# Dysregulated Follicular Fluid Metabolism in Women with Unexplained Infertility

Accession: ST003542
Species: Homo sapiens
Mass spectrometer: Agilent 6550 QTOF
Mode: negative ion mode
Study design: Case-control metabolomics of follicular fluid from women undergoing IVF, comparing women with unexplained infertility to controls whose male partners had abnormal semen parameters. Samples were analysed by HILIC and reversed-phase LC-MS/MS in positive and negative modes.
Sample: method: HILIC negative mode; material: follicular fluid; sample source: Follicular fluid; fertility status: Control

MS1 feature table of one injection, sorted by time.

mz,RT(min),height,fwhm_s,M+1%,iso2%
138.869,17.17,2.4e3,21,-,-
450.550,17.17,2.3e3,13,-,-
198.922,17.17,2.2e3,23,-,-
180.862,17.17,1.7e3,11,-,-
314.686,17.17,1.6e3,13,-,-
178.864,17.17,1.3e3,17,-,-
140.867,17.17,1.2e3,14,-,-
182.859,17.17,1.2e3,15,-,-
200.918,17.17,1.0e3,24,-,-
158.909,17.20,4.2e3,21,-,-
302.701,17.20,3.8e3,13,-,-
136.870,17.20,2.8e3,22,-,-
160.905,17.20,2.8e3,17,-,-
134.869,17.20,2.7e3,25,-,-
192.870,17.20,2.6e3,70,-,-
156.928,17.20,1.7e3,28,-,-
162.905,17.20,1.6e3,15,-,-
178.823,17.20,1.6e3,18,-,-
196.862,17.20,1.6e3,26,-,-
114.938,17.20,1.4e3,16,-,-
436.568,17.20,1.1e3,13,-,-
144.904,17.20,1.1e3,17,-,-
173.830,17.22,7.1e3,17,-,-
194.865,17.22,2.6e3,18,-,-
248.904,17.22,1.4e3,38,-,-
206.911,17.22,1.1e3,17,-,-
272.897,17.22,1.1e3,17,-,-
100.913,17.23,1.2e3,20,-,-
218.808,17.23,1.0e3,58,-,-
204.914,17.27,1.3e3,22,-,-
144.902,17.27,1.2e3,21,-,-
176.043,17.43,1.8e3,99,-,-
166.832,17.46,2.3e3,106,-,-
186.871,17.46,2.2e3,84,-,-
196.812,17.46,1.5e3,15,-,-
162.838,17.48,6.1e4,107,-,-
154.929,17.48,1.7e3,16,-,-
180.972,17.48,1.2e3,45,-,-
184.875,17.50,4.6e3,100,-,-
256.821,17.50,1.6e3,83,-,-
161.841,17.55,1.5e3,110,-,-
164.835,17.59,1.9e4,108,-,-
175.042,17.59,1.2e4,115,-,-
217.849,17.59,1.8e3,61,-,-
163.838,17.59,1.5e3,38,-,-
138.869,17.59,1.4e3,83,-,-
373.900,17.59,1.1e3,38,-,-
221.841,17.66,1.5e4,93,-,-
160.841,17.68,6.6e4,107,-,-
230.955,17.68,1.5e3,110,-,-
228.960,17.68,1.2e3,90,-,-
228.848,17.68,1.0e3,112,-,-
219.844,17.71,2.4e4,95,11,-
255.820,17.71,1.9e4,93,-,-
259.814,17.76,6.1e3,92,10,-
257.069,17.76,1.2e3,69,-,-
257.817,17.79,1.8e4,101,-,-
223.838,17.79,3.4e3,91,-,-
258.817,17.79,1.7e3,83,-,-
184.949,17.79,1.4e3,41,-,-
230.844,17.81,1.4e3,91,-,-
154.959,17.81,1.0e3,40,-,-
261.813,17.84,1.2e3,48,-,-
247.039,17.84,1.1e3,35,-,-
253.826,17.89,1.3e3,68,-,-
158.845,17.95,4.3e3,108,-,-
158.974,17.95,1.1e3,23,-,-
148.863,18.04,1.6e3,103,-,-
210.951,18.09,1.1e3,80,-,-
222.843,18.11,1.5e3,84,-,-
178.973,18.21,1.6e3,15,-,-
163.838,18.25,1.2e3,59,-,-
166.922,18.26,2.0e3,126,-,-
158.907,18.26,1.8e3,56,-,-
160.906,18.30,1.6e3,19,-,-
141.890,18.46,1.1e3,121,-,-
152.977,18.51,1.4e3,121,-,-
184.949,18.60,1.1e3,56,-,-
217.849,18.64,1.2e3,83,-,-
158.978,18.67,1.8e3,93,-,-
230.846,18.67,1.0e3,31,-,-
172.957,18.70,1.0e3,43,-,-
180.973,18.83,1.5e3,45,-,-
310.881,18.83,1.2e3,15,-,-
178.975,19.07,2.9e3,120,-,-
138.865,19.08,1.2e3,16,-,-
312.879,19.10,7.6e3,10,-,-
314.877,19.10,6.5e3,9,-,-
210.998,19.10,3.8e3,8,-,-
310.876,19.10,3.1e3,9,-,-
278.919,19.10,2.7e3,10,-,-
244.958,19.10,2.5e3,11,-,-
313.877,19.10,2.4e3,9,-,-
311.881,19.10,2.0e3,13,-,-
316.875,19.10,2.0e3,7,-,-
298.978,19.10,2.0e3,12,-,-
254.989,19.10,1.9e3,8,-,-
208.993,19.10,1.7e3,10,-,-
280.918,19.10,1.6e3,10,-,-
288.949,19.10,1.4e3,14,-,-
209.998,19.10,1.4e3,10,-,-
242.948,19.10,1.4e3,13,-,-
342.970,19.10,1.2e3,10,-,-
198.920,19.10,1.1e3,36,-,-
296.978,19.10,1.1e3,7,-,-
277.921,19.10,1.0e3,9,-,-
134.865,19.14,8.3e3,64,-,-
132.866,19.14,6.7e3,52,-,-
338.905,19.14,1.6e3,23,-,-
112.985,19.14,1.4e3,63,-,-
180.970,19.14,1.3e3,18,-,-
256.775,19.19,1.2e3,19,-,-
132.995,19.22,1.4e3,60,-,-
207.930,19.26,2.0e3,19,-,-
229.873,19.26,1.1e3,39,-,-
254.780,19.26,1.0e3,21,-,-
203.798,19.27,1.4e3,27,-,-
246.095,19.34,1.7e3,68,-,-
181.897,19.34,1.3e3,23,-,-
310.880,19.34,1.1e3,25,-,-
179.841,19.40,1.2e3,110,-,-
183.912,19.41,1.0e3,79,-,-
203.082,19.41,1.0e3,29,-,-
239.902,19.41,9.9e2,17,-,-
127.870,19.43,1.2e3,55,-,-
159.858,19.45,1.6e3,48,-,-
186.867,19.48,1.7e3,17,-,-
206.870,19.48,1.2e3,37,-,-
135.901,19.48,1.1e3,149,-,-
245.091,19.50,9.5e3,109,-,-
154.899,19.50,3.4e3,187,-,-
166.920,19.56,1.3e3,10,-,-
158.975,19.65,1.2e3,12,-,-
170.893,19.65,1.2e3,45,-,-
124.890,19.65,1.1e3,107,-,-
220.846,19.65,1.0e3,21,-,-
312.875,19.68,1.6e3,11,-,-
314.877,19.68,1.5e3,63,-,-
198.916,19.72,1.2e3,14,-,-
178.976,19.79,2.4e3,27,-,-
203.083,19.79,1.0e3,15,-,-
163.843,19.82,1.5e3,39,-,-
230.840,19.82,1.0e3,12,-,-
207.929,19.85,1.9e3,34,-,-
166.921,19.87,1.5e3,26,-,-
177.844,19.89,1.2e3,209,-,-
222.843,19.92,9.9e2,20,-,-
163.842,19.99,1.5e3,153,-,-
170.889,19.99,1.1e3,19,-,-
157.862,20.04,2.2e3,153,-,-
159.859,20.04,1.7e3,85,-,-
312.875,20.04,1.6e3,10,-,-
215.867,20.06,1.0e3,124,-,-
216.925,20.06,9.9e2,20,-,-
138.868,20.11,1.4e3,144,-,-
223.830,20.14,1.8e3,7,-,-
176.936,20.14,1.3e3,79,-,-
312.877,20.19,1.5e3,17,-,-
188.862,20.22,1.2e3,61,-,-
203.798,20.24,1.7e3,67,-,-
146.938,20.32,1.0e3,116,-,-
220.846,20.34,1.0e3,15,-,-
188.860,20.39,9.9e2,10,-,-
180.972,20.53,1.3e3,163,-,-
216.928,20.60,1.2e3,33,-,-
206.872,20.60,1.2e3,12,-,-
198.920,20.71,1.1e3,21,-,-
186.866,20.73,1.8e3,144,-,-
170.893,20.78,1.2e3,72,-,-
161.846,20.80,1.9e3,100,-,-
206.870,20.85,1.2e3,75,-,-
158.978,20.99,1.3e3,109,-,-
176.936,20.99,1.1e3,33,-,-
186.864,21.04,1.5e3,8,-,-
198.854,21.04,1.3e3,80,-,-
314.878,21.09,1.4e3,130,-,-
312.879,21.10,1.8e3,52,-,-
206.868,21.10,1.3e3,20,-,-
229.873,21.10,1.1e3,23,-,-
312.875,21.12,1.6e3,18,-,-
176.932,21.22,1.1e3,5,-,-
171.832,21.26,1.1e3,94,-,-
208.867,21.27,1.1e3,10,-,-
141.868,21.34,1.4e3,166,-,-
263.841,21.37,1.1e3,30,-,-
216.926,21.37,1.0e3,18,-,-
152.977,21.39,1.0e3,31,-,-
229.874,21.41,1.1e3,28,-,-
132.995,21.42,1.3e3,45,-,-
169.833,21.42,1.0e3,190,-,-
259.810,21.44,1.3e3,6,-,-
198.911,21.44,1.0e3,7,-,-
228.850,21.46,1.1e3,79,-,-
259.814,21.52,1.8e3,24,-,-
176.936,21.52,1.3e3,20,-,-
166.922,21.56,1.8e3,129,-,-
159.859,21.56,1.5e3,28,-,-
220.847,21.58,1.0e3,75,-,-
157.860,21.71,1.5e3,10,-,-
174.038,21.73,2.0e3,66,-,-
